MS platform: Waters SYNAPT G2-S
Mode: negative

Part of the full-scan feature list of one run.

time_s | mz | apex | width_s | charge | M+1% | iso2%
40 | 245.043 | 7.2e3 | 5 | 1 | 9 | -
42 | 197.808 | 7.3e4 | 5 | - | - | -
42 | 195.811 | 5.1e4 | 6 | 1 | 1 | -
42 | 199.805 | 3.2e4 | 5 | - | - | -
42 | 160.842 | 3.1e4 | 5 | - | - | -
42 | 162.839 | 2.9e4 | 5 | - | - | -
42 | 164.836 | 7.6e3 | 5 | - | - | -
42 | 201.802 | 5.8e3 | 5 | - | - | -
43 | 124.008 | 4.1e5 | 6 | 1 | 2 | 3
43 | 271.004 | 3.1e5 | 4 | 1 | 5 | 7
43 | 564.996 | 4.4e4 | 4 | 1 | 11 | 18
43 | 166.018 | 3.3e4 | 4 | - | - | -
43 | 418.000 | 3.0e4 | 4 | - | - | -
43 | 711.992 | 2.5e4 | 4 | 1 | 14 | 20
43 | 79.957 | 1.7e4 | 7 | - | - | -
43 | 286.060 | 1.3e4 | 5 | - | - | -
43 | 580.970 | 1.3e4 | 4 | 1 | 12 | -
43 | 727.966 | 1.2e4 | 4 | - | - | -
43 | 181.966 | 1.1e4 | 5 | - | - | -
43 | 298.024 | 1.1e4 | 6 | - | - | -
43 | 858.988 | 9.7e3 | 5 | - | - | -
43 | 433.056 | 7.8e3 | 4 | - | - | -
43 | 308.099 | 7.4e3 | 5 | - | - | -
43 | 152.002 | 7.4e3 | 5 | - | - | -
43 | 874.961 | 6.8e3 | 4 | - | - | -
43 | 195.051 | 6.7e3 | 5 | - | - | -
43 | 214.049 | 6.5e3 | 5 | - | - | -
43 | 543.014 | 4.7e3 | 5 | - | - | -
44 | 146.046 | 2.9e4 | 5 | 1 | 5 | -
44 | 199.038 | 1.6e4 | 4 | - | - | -
44 | 293.042 | 1.2e4 | 5 | - | - | -
44 | 286.978 | 9.7e3 | 7 | 1 | 9 | -
44 | 102.056 | 7.3e3 | 5 | - | - | -
44 | 145.062 | 6.8e3 | 5 | - | - | -
44 | 282.027 | 4.6e3 | 5 | - | - | -
46 | 128.035 | 4.0e4 | 6 | 1 | 4 | -
46 | 135.031 | 3.2e4 | 6 | - | - | -
46 | 275.032 | 1.8e4 | 4 | - | - | -
46 | 507.149 | 6.0e3 | 5 | 1 | 20 | -
46 | 414.069 | 5.2e3 | 5 | - | - | -
47 | 267.073 | 7.3e4 | 6 | - | - | -
47 | 167.021 | 2.6e4 | 5 | 1 | 16 | -
47 | 133.014 | 7.3e3 | 5 | - | - | -
47 | 115.004 | 5.0e3 | 5 | - | - | -
48 | 188.986 | 1.4e4 | 3 | - | - | -
48 | 204.981 | 1.3e4 | 3 | - | - | -
48 | 277.058 | 7.3e3 | 4 | - | - | -
48 | 180.067 | 4.6e3 | 5 | - | - | -
49 | 201.038 | 1.6e5 | 3 | 1 | 6 | -
49 | 89.024 | 6.3e4 | 3 | 1 | 3 | -
49 | 242.076 | 2.0e4 | 4 | - | - | -
49 | 236.021 | 1.7e4 | 4 | - | - | -
49 | 260.057 | 9.6e3 | 3 | - | - | -
49 | 200.055 | 5.8e3 | 5 | - | - | -
49 | 130.062 | 5.0e3 | 5 | - | - | -
49 | 230.065 | 4.8e3 | 4 | - | - | -
50 | 337.013 | 5.6e3 | 3 | - | - | -
51 | 157.012 | 2.4e4 | 5 | - | - | -
51 | 292.986 | 1.3e4 | 5 | 1 | 10 | -
51 | 224.999 | 7.2e3 | 5 | - | - | -
51 | 360.973 | 7.0e3 | 4 | - | - | -
53 | 112.986 | 6.2e4 | 7 | 1 | 2 | -
53 | 264.934 | 8.9e3 | 7 | - | - | -
53 | 416.883 | 4.5e3 | 7 | - | - | -
54 | 248.960 | 5.7e4 | 7 | 1 | 4 | 1
54 | 316.947 | 3.0e4 | 7 | 1 | 5 | 2
54 | 180.973 | 2.2e4 | 7 | 1 | 4 | -
54 | 384.935 | 1.4e4 | 7 | 1 | 6 | -
54 | 332.921 | 1.3e4 | 7 | 1 | 7 | 9
54 | 400.908 | 1.2e4 | 7 | 1 | 5 | 7
54 | 468.896 | 1.1e4 | 6 | 1 | 8 | 11
54 | 536.882 | 7.5e3 | 6 | 1 | 8 | 9
54 | 484.869 | 7.3e3 | 7 | 1 | 7 | -
54 | 452.922 | 7.3e3 | 6 | 1 | 10 | -
54 | 552.857 | 6.4e3 | 6 | - | - | -
54 | 620.844 | 6.2e3 | 6 | - | - | -
54 | 604.870 | 4.7e3 | 6 | - | - | -
57 | 174.956 | 5.0e3 | 4 | - | - | -
59 | 124.008 | 4.8e3 | 8 | - | - | -
63 | 201.038 | 1.5e4 | 4 | 1 | 8 | -
63 | 89.025 | 6.5e3 | 7 | - | - | -
64 | 135.032 | 7.8e4 | 4 | 1 | 5 | -
64 | 167.021 | 2.9e4 | 4 | - | - | -
64 | 128.035 | 2.7e4 | 4 | - | - | -
64 | 92.026 | 1.1e4 | 4 | - | - | -
64 | 286.056 | 1.0e4 | 4 | - | - | -
64 | 240.049 | 7.9e3 | 3 | - | - | -
64 | 247.045 | 5.5e3 | 4 | - | - | -
65 | 151.027 | 2.1e5 | 5 | 1 | 5 | 1
65 | 108.020 | 1.2e4 | 5 | 1 | 3 | -
65 | 302.051 | 6.2e3 | 5 | - | - | -
66 | 325.041 | 2.2e4 | 5 | 1 | 13 | -
66 | 263.040 | 5.9e3 | 5 | - | - | -
71 | 243.062 | 1.9e4 | 6 | 1 | 10 | 3
71 | 200.057 | 5.1e3 | 5 | - | - | -
74 | 180.067 | 1.8e4 | 5 | 1 | 10 | -
84 | 256.117 | 1.7e4 | 12 | 1 | 12 | 2
84 | 229.069 | 8.5e3 | 5 | 1 | 10 | -
84 | 103.040 | 6.0e3 | 17 | - | - | -
87 | 130.088 | 1.9e4 | 23 | 1 | 7 | -
87 | 283.164 | 1.7e4 | 21 | 1 | 13 | -
87 | 198.075 | 1.1e4 | 21 | 1 | 9 | -
93 | 267.073 | 1.2e5 | 6 | 1 | 9 | 1
93 | 420.149 | 1.2e4 | 6 | 1 | 21 | 3
93 | 557.135 | 6.2e3 | 5 | 1 | 20 | 5
94 | 335.060 | 1.1e4 | 9 | 1 | 16 | 2
94 | 135.031 | 5.0e3 | 9 | - | - | -
138 | 283.068 | 6.8e3 | 7 | 1 | 10 | -
156 | 294.029 | 5.1e3 | 15 | 1 | 15 | -
157 | 164.072 | 4.3e4 | 9 | 1 | 9 | 1
157 | 232.059 | 2.2e4 | 12 | 1 | 10 | 1
157 | 351.132 | 1.8e4 | 6 | 1 | 19 | 3
157 | 188.986 | 7.8e3 | 10 | 1 | 11 | 6
157 | 147.045 | 7.6e3 | 7 | 1 | 8 | -
183 | 218.103 | 1.0e4 | 4 | 1 | 10 | -
187 | 172.991 | 7.8e3 | 8 | 1 | 8 | 5
189 | 432.173 | 1.7e4 | 6 | 1 | 19 | 10
219 | 203.083 | 2.4e4 | 6 | 1 | 12 | -
219 | 271.070 | 1.4e4 | 6 | 1 | 13 | -
219 | 225.064 | 7.0e3 | 6 | 1 | 17 | -
229 | 190.051 | 6.5e3 | 8 | 1 | 10 | -
231 | 281.112 | 5.1e3 | 14 | 1 | 15 | -
236 | 239.997 | 6.8e3 | 5 | 1 | 11 | -
236 | 160.041 | 4.6e3 | 14 | 1 | 12 | -
249 | 305.070 | 1.1e4 | 5 | 1 | 16 | 5
249 | 327.051 | 5.2e3 | 6 | 1 | 16 | 6
252 | 206.046 | 2.8e4 | 5 | 1 | 10 | 1
252 | 162.056 | 2.0e4 | 5 | 1 | 8 | -
252 | 296.015 | 8.7e3 | 6 | 1 | 14 | -
252 | 228.028 | 5.8e3 | 5 | 1 | 11 | -
252 | 242.013 | 5.0e3 | 6 | 1 | 11 | -
263 | 211.018 | 4.8e3 | 14 | - | - | -
272 | 248.960 | 5.6e3 | 171 | - | - | -
291 | 285.170 | 5.1e4 | 5 | 1 | 14 | 2
291 | 353.157 | 1.7e4 | 5 | 1 | 17 | 3
294 | 160.040 | 1.1e5 | 6 | 1 | 7 | 1
302 | 190.051 | 9.1e3 | 5 | 1 | 9 | -
302 | 146.061 | 8.6e3 | 5 | 1 | 12 | -
302 | 280.020 | 7.2e3 | 5 | 1 | 14 | -
311 | 186.114 | 9.7e3 | 6 | 1 | 10 | -
312 | 287.186 | 6.5e3 | 6 | 1 | 20 | -
316 | 243.124 | 1.1e4 | 5 | 1 | 13 | -
316 | 265.105 | 7.2e3 | 5 | 1 | 17 | -
318 | 112.986 | 7.0e3 | 227 | - | - | -
319 | 211.018 | 8.8e3 | 6 | 1 | 8 | 5
319 | 229.144 | 8.2e3 | 6 | 1 | 9 | -
320 | 174.956 | 7.4e3 | 254 | - | - | -
323 | 162.056 | 9.5e3 | 6 | 1 | 10 | -
323 | 410.130 | 8.5e3 | 4 | 1 | 19 | 9
329 | 233.043 | 1.2e4 | 7 | 1 | 14 | -
329 | 165.056 | 9.1e3 | 6 | 1 | 9 | -
329 | 615.345 | 7.6e3 | 6 | 1 | 26 | 4
329 | 397.064 | 7.4e3 | 5 | - | - | -
329 | 195.064 | 6.8e3 | 7 | 1 | 10 | -
329 | 375.082 | 6.2e3 | 3 | 1 | 27 | -
329 | 323.012 | 4.7e3 | 9 | 1 | 11 | 8
330 | 173.082 | 4.4e3 | 7 | - | - | -
332 | 333.007 | 5.7e3 | 8 | 1 | 13 | -
351 | 319.064 | 1.2e4 | 5 | - | - | -
359 | 163.034 | 1.1e4 | 9 | 1 | 9 | -
360 | 500.268 | 6.8e3 | 4 | 1 | 27 | -
363 | 337.038 | 7.3e4 | 17 | 1 | 13 | 6
363 | 514.297 | 6.0e3 | 5 | 1 | 22 | -
364 | 321.043 | 1.0e5 | 7 | 1 | 12 | 6
364 | 343.025 | 1.0e4 | 8 | 1 | 19 | -
365 | 676.335 | 3.0e4 | 6 | 1 | 34 | 10
365 | 349.002 | 7.2e3 | 7 | 1 | 20 | 5
365 | 838.387 | 7.2e3 | 6 | 1 | 45 | 16
371 | 530.278 | 6.4e3 | 4 | 1 | 39 | -
371 | 303.123 | 4.7e3 | 5 | - | - | -
373 | 271.061 | 2.2e4 | 6 | 1 | 14 | 3
373 | 359.124 | 5.3e3 | 5 | - | - | -
374 | 297.134 | 7.8e3 | 5 | 1 | 24 | -
375 | 241.073 | 4.6e3 | 4 | - | - | -
376 | 203.033 | 5.1e3 | 5 | - | - | -
377 | 377.070 | 1.3e4 | 7 | 1 | 17 | -
378 | 269.045 | 1.1e5 | 5 | 1 | 12 | 4
378 | 209.079 | 2.0e4 | 4 | 1 | 9 | -
378 | 187.098 | 1.7e4 | 4 | 1 | 11 | -
378 | 329.103 | 7.4e3 | 6 | 1 | 20 | -
378 | 277.067 | 4.5e3 | 4 | - | - | -
380 | 360.148 | 2.7e4 | 4 | - | - | -
382 | 352.122 | 7.2e3 | 4 | - | - | -
385 | 381.227 | 5.3e3 | 5 | 1 | 25 | -
386 | 514.283 | 1.7e6 | 9 | 1 | 26 | 7
386 | 582.270 | 1.3e5 | 9 | 1 | 23 | 7
386 | 1051.553 | 1.9e4 | 7 | 1 | 56 | 23
386 | 650.257 | 1.4e4 | 9 | 1 | 33 | 10
386 | 718.244 | 1.0e4 | 10 | - | - | -
386 | 786.231 | 5.6e3 | 9 | 1 | 34 | -
389 | 335.059 | 1.2e4 | 4 | - | - | -
392 | 512.268 | 3.8e5 | 5 | 1 | 24 | -
392 | 580.255 | 3.2e4 | 5 | 1 | 26 | -
392 | 648.241 | 5.7e3 | 4 | 1 | 27 | -
392 | 343.212 | 4.4e3 | 12 | 1 | 16 | -
394 | 365.232 | 5.3e3 | 3 | - | - | -
395 | 150.002 | 4.8e3 | 5 | - | - | -
396 | 498.288 | 1.7e4 | 5 | 1 | 28 | -
397 | 287.056 | 5.4e3 | 9 | 1 | 17 | -
398 | 253.051 | 1.3e5 | 3 | 1 | 13 | -
398 | 313.108 | 5.3e3 | 7 | 1 | 24 | -
399 | 379.212 | 5.3e3 | 3 | 1 | 27 | -
401 | 255.066 | 4.3e4 | 4 | 1 | 12 | -
401 | 333.170 | 6.4e3 | 12 | 1 | 22 | -
402 | 367.067 | 2.4e4 | 4 | 1 | 18 | -
402 | 367.212 | 7.4e3 | 4 | 1 | 19 | -
402 | 487.235 | 4.5e3 | 4 | 1 | 24 | -
403 | 489.321 | 1.2e4 | 4 | 1 | 31 | -
403 | 557.308 | 5.8e3 | 4 | - | - | -
404 | 301.144 | 1.8e4 | 6 | - | - | -
406 | 257.082 | 1.9e5 | 5 | 1 | 12 | 2
406 | 283.061 | 9.9e3 | 5 | 1 | 17 | -
406 | 135.045 | 5.3e3 | 5 | - | - | -
406 | 503.299 | 4.6e3 | 7 | 1 | 25 | -
407 | 512.267 | 1.5e4 | 7 | 1 | 29 | -
407 | 544.293 | 1.4e4 | 5 | - | - | -
408 | 269.139 | 7.7e3 | 4 | - | - | -
409 | 498.288 | 1.6e5 | 5 | 1 | 23 | 7
409 | 566.275 | 1.3e4 | 5 | 1 | 29 | -
409 | 291.121 | 4.5e3 | 5 | - | - | -
410 | 485.220 | 2.6e4 | 4 | 1 | 27 | 5
410 | 223.095 | 8.2e3 | 4 | 1 | 12 | -
410 | 299.056 | 7.6e3 | 5 | - | - | -
410 | 507.202 | 6.3e3 | 4 | 1 | 25 | -
411 | 201.113 | 1.4e4 | 4 | 1 | 10 | -
411 | 496.272 | 8.7e3 | 5 | - | - | -
411 | 484.273 | 7.2e3 | 4 | 1 | 30 | -
412 | 514.283 | 2.9e6 | 4 | 1 | 27 | 7
412 | 582.270 | 1.4e5 | 4 | 1 | 26 | 8
412 | 1051.553 | 5.5e4 | 4 | 1 | 55 | 23
412 | 650.257 | 2.2e4 | 5 | 1 | 27 | 10
412 | 718.244 | 1.1e4 | 5 | 1 | 29 | 11
412 | 1119.540 | 9.4e3 | 4 | 1 | 55 | -
412 | 487.234 | 8.1e3 | 5 | 1 | 26 | 13
412 | 786.231 | 4.8e3 | 6 | 1 | 37 | 13
413 | 313.108 | 4.0e4 | 5 | 1 | 18 | -
416 | 407.280 | 5.0e3 | 5 | - | - | -
418 | 485.220 | 1.0e5 | 5 | 1 | 22 | -
418 | 507.202 | 2.4e4 | 5 | 1 | 25 | -
418 | 440.210 | 8.2e3 | 5 | 1 | 21 | -
418 | 510.252 | 5.7e3 | 5 | 1 | 34 | -
420 | 437.215 | 1.1e5 | 4 | 1 | 18 | -
420 | 505.202 | 1.4e4 | 6 | 1 | 22 | -
420 | 423.274 | 1.3e4 | 8 | 1 | 28 | 4
420 | 573.188 | 6.8e3 | 6 | 1 | 25 | 54
420 | 427.186 | 5.0e3 | 4 | - | - | -
421 | 369.228 | 5.1e5 | 4 | 1 | 17 | 2
421 | 541.277 | 1.2e4 | 3 | 1 | 31 | -
421 | 517.315 | 7.6e3 | 5 | 1 | 27 | 12
421 | 569.331 | 5.3e3 | 4 | 1 | 35 | -
421 | 329.173 | 4.7e3 | 4 | - | - | -
422 | 203.065 | 2.4e4 | 5 | 1 | 12 | 5
422 | 149.061 | 2.1e4 | 4 | - | - | -
422 | 217.048 | 1.6e4 | 4 | - | - | -
422 | 162.026 | 1.6e4 | 5 | - | - | -
422 | 383.062 | 4.6e3 | 3 | - | - | -
424 | 496.273 | 1.6e4 | 4 | 1 | 29 | -
425 | 271.061 | 2.6e5 | 4 | 1 | 13 | -
425 | 273.075 | 1.2e4 | 4 | 1 | 13 | -
425 | 561.308 | 1.1e4 | 10 | 1 | 38 | -
425 | 165.019 | 7.7e3 | 4 | - | - | -
425 | 529.282 | 6.2e3 | 5 | 1 | 31 | -
426 | 487.236 | 2.4e6 | 4 | 1 | 24 | 6
426 | 509.218 | 2.6e5 | 4 | 1 | 20 | 5
426 | 997.459 | 5.8e4 | 4 | 1 | 49 | 20
426 | 577.205 | 2.3e4 | 5 | 1 | 27 | 9
426 | 1019.441 | 1.5e4 | 4 | 1 | 48 | 23
426 | 645.192 | 1.1e4 | 6 | 1 | 31 | 12
426 | 1041.423 | 9.9e3 | 4 | 1 | 52 | -
426 | 975.477 | 7.5e3 | 4 | - | - | -
426 | 385.132 | 4.6e3 | 4 | - | - | -
427 | 165.979 | 2.3e5 | 6 | 1 | 6 | 6
427 | 134.007 | 8.3e3 | 6 | - | - | -
428 | 569.331 | 8.3e3 | 5 | 1 | 37 | 26
428 | 383.062 | 6.0e3 | 5 | - | - | -
428 | 469.225 | 5.9e3 | 5 | 1 | 27 | -
430 | 487.305 | 1.7e4 | 5 | 1 | 34 | -
430 | 407.279 | 1.6e4 | 5 | 1 | 24 | -
430 | 279.121 | 5.7e3 | 5 | - | - | -
430 | 515.267 | 5.1e3 | 5 | 1 | 29 | 8
431 | 464.301 | 6.1e3 | 5 | 1 | 22 | -
432 | 269.045 | 3.3e5 | 4 | 1 | 12 | -
433 | 369.227 | 9.4e3 | 7 | 1 | 24 | -
433 | 519.330 | 9.4e3 | 4 | 1 | 31 | 7
433 | 267.030 | 7.8e3 | 4 | 1 | 26 | -
433 | 531.297 | 7.6e3 | 5 | 1 | 30 | -
433 | 517.315 | 7.5e3 | 5 | 1 | 34 | -
433 | 587.318 | 5.1e3 | 4 | 1 | 34 | 7
433 | 545.277 | 5.1e3 | 4 | 1 | 42 | 17
434 | 405.264 | 1.2e4 | 4 | 1 | 20 | -
434 | 473.251 | 5.3e3 | 4 | 1 | 32 | -
435 | 501.320 | 5.0e3 | 5 | 1 | 32 | -
436 | 241.086 | 9.9e3 | 4 | - | - | -
436 | 517.283 | 6.8e3 | 4 | 1 | 28 | 8
436 | 329.066 | 4.7e3 | 4 | - | - | -
437 | 365.232 | 1.3e4 | 4 | - | - | -
438 | 498.288 | 1.0e5 | 5 | 1 | 24 | -
438 | 566.275 | 1.0e4 | 6 | 1 | 32 | -
439 | 215.129 | 1.8e4 | 4 | - | - | -
439 | 237.110 | 1.1e4 | 4 | - | - | -
439 | 313.119 | 4.4e3 | 8 | - | - | -
441 | 345.228 | 2.3e4 | 4 | - | - | -
441 | 367.210 | 1.1e4 | 4 | 1 | 19 | -
441 | 471.241 | 1.0e4 | 5 | 1 | 30 | -
441 | 393.264 | 4.9e3 | 6 | 1 | 20 | -
441 | 375.184 | 4.8e3 | 6 | 1 | 24 | -
441 | 481.207 | 4.6e3 | 5 | - | - | -
443 | 517.315 | 1.0e4 | 4 | 1 | 30 | 13
443 | 585.303 | 5.2e3 | 6 | 1 | 43 | -
444 | 487.305 | 1.6e4 | 4 | 1 | 27 | -
444 | 555.292 | 4.8e3 | 7 | - | - | -
445 | 498.288 | 2.0e5 | 4 | 1 | 24 | -
445 | 297.113 | 1.3e5 | 4 | 1 | 15 | 2
445 | 503.336 | 2.5e4 | 4 | 1 | 30 | 6
445 | 566.275 | 1.4e4 | 4 | 1 | 33 | 25
445 | 571.324 | 1.1e4 | 4 | 1 | 31 | -
445 | 319.094 | 5.1e3 | 4 | - | - | -
446 | 531.298 | 1.5e4 | 8 | 1 | 28 | -
446 | 369.227 | 7.5e3 | 4 | 1 | 24 | -
447 | 331.249 | 1.9e4 | 4 | 1 | 21 | -
447 | 423.274 | 1.3e4 | 4 | 1 | 27 | -
447 | 295.608 | 1.3e4 | 11 | 2 | 29 | -
447 | 491.261 | 5.3e3 | 4 | 1 | 31 | -
448 | 501.320 | 2.0e4 | 4 | 1 | 32 | -
448 | 313.119 | 6.5e3 | 5 | 1 | 19 | -
448 | 569.308 | 5.4e3 | 4 | 1 | 35 | -
448 | 242.176 | 4.6e3 | 4 | - | - | -
449 | 407.279 | 2.0e5 | 5 | 1 | 20 | 3
449 | 405.264 | 9.8e4 | 5 | 1 | 20 | -
449 | 475.267 | 4.0e4 | 6 | 1 | 26 | -
449 | 473.251 | 2.0e4 | 5 | 1 | 26 | -
449 | 285.126 | 1.3e4 | 6 | 1 | 14 | -
449 | 543.254 | 9.3e3 | 6 | - | - | -
449 | 397.259 | 8.6e3 | 5 | 1 | 24 | -
449 | 541.238 | 5.2e3 | 5 | 1 | 28 | -
449 | 835.529 | 4.5e3 | 5 | 1 | 48 | -
449 | 469.225 | 4.4e3 | 5 | 1 | 33 | -
449 | 611.241 | 4.4e3 | 6 | 1 | 34 | -
452 | 453.285 | 8.0e3 | 5 | - | - | -
452 | 485.290 | 4.9e3 | 5 | 1 | 38 | -
455 | 301.202 | 7.6e3 | 5 | 1 | 17 | -
456 | 501.321 | 5.2e4 | 4 | 1 | 26 | 8
456 | 487.306 | 4.1e4 | 5 | 1 | 30 | 12
456 | 569.308 | 2.1e4 | 4 | 1 | 29 | 10
456 | 329.233 | 2.0e4 | 4 | 1 | 20 | -
456 | 555.293 | 7.9e3 | 5 | 1 | 37 | -
456 | 397.220 | 4.7e3 | 5 | - | - | -
457 | 353.233 | 6.3e4 | 4 | 1 | 18 | -
457 | 543.254 | 2.1e4 | 16 | 1 | 30 | 6
457 | 421.220 | 1.1e4 | 4 | - | - | -
457 | 783.500 | 9.0e3 | 3 | - | - | -
457 | 611.241 | 8.9e3 | 16 | 1 | 28 | 8
458 | 475.267 | 2.0e5 | 11 | 1 | 24 | 4
458 | 257.082 | 8.7e3 | 4 | - | - | -
458 | 973.520 | 5.6e3 | 10 | 1 | 53 | 20
458 | 403.248 | 4.4e3 | 4 | 1 | 29 | -
458 | 537.237 | 4.4e3 | 14 | 1 | 27 | -
459 | 407.280 | 2.9e6 | 4 | 1 | 23 | 3
459 | 837.547 | 5.7e5 | 4 | 1 | 46 | 11
459 | 815.565 | 5.1e5 | 4 | 1 | 47 | 11
459 | 453.285 | 1.4e5 | 4 | 1 | 21 | 4
459 | 905.534 | 1.9e4 | 7 | 1 | 52 | 15
459 | 465.238 | 1.8e4 | 4 | 1 | 25 | 31
459 | 515.300 | 1.5e4 | 4 | 1 | 31 | -
459 | 464.301 | 9.4e3 | 4 | 1 | 26 | -
459 | 492.257 | 8.0e3 | 4 | 1 | 26 | -
459 | 473.327 | 6.9e3 | 4 | 1 | 36 | -
459 | 275.026 | 5.5e3 | 4 | - | - | -
459 | 447.134 | 5.3e3 | 4 | - | - | -
460 | 229.144 | 4.6e4 | 5 | 1 | 11 | -
460 | 251.126 | 1.5e4 | 5 | 1 | 11 | -
460 | 405.263 | 1.4e4 | 9 | 1 | 23 | -
460 | 681.394 | 7.4e3 | 6 | 1 | 35 | -
461 | 471.241 | 6.2e4 | 5 | 1 | 22 | 10
461 | 493.223 | 1.4e4 | 5 | 1 | 22 | -
461 | 527.267 | 4.9e3 | 11 | 1 | 34 | 18
463 | 496.272 | 4.9e3 | 12 | 1 | 30 | -
464 | 296.616 | 1.7e5 | 13 | 2 | 30 | -
464 | 545.314 | 4.7e4 | 6 | 1 | 29 | -
464 | 315.196 | 3.2e4 | 5 | 1 | 19 | -
464 | 333.206 | 2.9e4 | 5 | 1 | 17 | -
464 | 781.484 | 2.6e4 | 5 | 1 | 45 | 13
464 | 616.221 | 2.5e4 | 12 | 1 | 26 | 14
464 | 419.204 | 2.2e4 | 5 | 1 | 21 | -
464 | 271.206 | 1.6e4 | 5 | 1 | 20 | -
464 | 351.217 | 1.5e4 | 5 | 1 | 23 | -
466 | 317.212 | 8.2e3 | 3 | 1 | 21 | -
466 | 353.232 | 5.3e3 | 5 | - | - | -
466 | 421.219 | 4.9e3 | 4 | 1 | 21 | -
467 | 489.321 | 6.7e3 | 5 | 1 | 35 | 6
469 | 485.290 | 1.6e4 | 4 | 1 | 33 | -
469 | 283.110 | 6.3e3 | 6 | 1 | 17 | -
469 | 529.282 | 4.9e3 | 7 | 1 | 32 | -
469 | 443.170 | 4.7e3 | 3 | - | - | -
470 | 473.251 | 4.2e4 | 6 | 1 | 22 | -
471 | 407.280 | 2.2e6 | 5 | 1 | 22 | 3
471 | 405.264 | 8.1e5 | 5 | 1 | 21 | -
471 | 837.546 | 3.6e5 | 5 | 1 | 43 | 10
471 | 815.565 | 3.4e5 | 5 | 1 | 46 | -
471 | 835.531 | 1.5e5 | 5 | 1 | 45 | -
